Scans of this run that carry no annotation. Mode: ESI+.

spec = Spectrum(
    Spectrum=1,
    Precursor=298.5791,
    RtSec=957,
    ions=[(216.022,19),(229.991,100),(254.022,18),(255.052,15),(270.178,73),(280.178,30)]
)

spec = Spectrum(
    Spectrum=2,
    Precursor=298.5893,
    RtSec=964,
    ions=[(148.021,20),(235.147,7),(251.031,100),(252.834,41),(253.152,27),(253.994,22),(255.116,76),(268.225,44),(269.834,21),(279.088,30)]
)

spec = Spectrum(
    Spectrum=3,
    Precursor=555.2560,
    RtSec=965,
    ions=[(313.145,76),(314.100,15),(315.165,15),(371.170,19),(461.331,16),(471.376,14),(519.366,100),(520.389,18),(537.363,22),(539.197,17)]
)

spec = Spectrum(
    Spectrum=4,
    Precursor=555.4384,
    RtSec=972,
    ions=[(371.236,5),(461.301,13),(471.297,7),(519.380,100),(520.398,20),(521.419,7),(536.526,5),(537.367,5),(539.351,7),(553.415,4)]
)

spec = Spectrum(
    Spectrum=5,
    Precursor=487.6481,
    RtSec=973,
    ions=[(305.105,100),(307.229,40),(315.052,31),(400.214,32),(429.283,67),(430.398,35),(431.166,43),(441.195,70),(469.416,41),(471.293,57)]
)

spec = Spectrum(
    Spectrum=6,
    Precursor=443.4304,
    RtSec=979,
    ions=[(245.010,41),(247.103,40),(261.091,100),(306.758,39),(311.262,43),(371.154,38),(385.303,54),(399.248,35),(424.310,67),(427.305,48)]
)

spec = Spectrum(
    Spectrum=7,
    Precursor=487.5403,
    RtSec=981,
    ions=[(264.158,27),(303.018,14),(305.078,100),(306.095,21),(367.293,17),(417.067,21),(429.282,44),(439.377,14),(471.289,52),(485.330,37)]
)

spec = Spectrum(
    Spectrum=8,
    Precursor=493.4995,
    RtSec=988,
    ions=[(269.170,12),(381.252,100),(382.236,18),(475.380,2)]
)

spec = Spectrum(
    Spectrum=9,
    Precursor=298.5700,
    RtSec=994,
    ions=[(154.116,49),(196.990,26),(253.084,69),(256.303,100),(278.147,68)]
)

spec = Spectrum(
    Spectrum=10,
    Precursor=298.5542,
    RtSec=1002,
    ions=[(139.116,100),(199.084,47),(211.115,52),(235.147,27),(252.897,29),(255.114,13),(280.303,72),(283.022,31)]
)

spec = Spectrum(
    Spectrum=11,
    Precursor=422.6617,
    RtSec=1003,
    ions=[(134.084,29),(148.074,11),(296.273,11),(322.259,10),(336.252,100),(337.267,39),(338.242,6),(350.155,8),(351.279,5),(377.282,10)]
)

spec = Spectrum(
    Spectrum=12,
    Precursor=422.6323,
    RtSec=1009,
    ions=[(134.107,21),(148.072,10),(162.138,3),(322.259,6),(336.222,100),(337.244,35),(338.260,6),(350.311,12),(351.266,5),(377.278,6)]
)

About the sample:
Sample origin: Fungi
Instrument: amaZon X
Preparation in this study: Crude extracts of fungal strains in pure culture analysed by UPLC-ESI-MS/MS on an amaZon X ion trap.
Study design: Crude extracts of many fungal strains isolated from plant root endosphere were profiled by UPLC-ESI-MS/MS for chemotaxonomy. Each run is a different strain in pure culture.
Run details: method: UPLC-ESI-MS/MS, amaZon X; material: crude extract of pure fungal culture; setting: root endosphere isolate
Title: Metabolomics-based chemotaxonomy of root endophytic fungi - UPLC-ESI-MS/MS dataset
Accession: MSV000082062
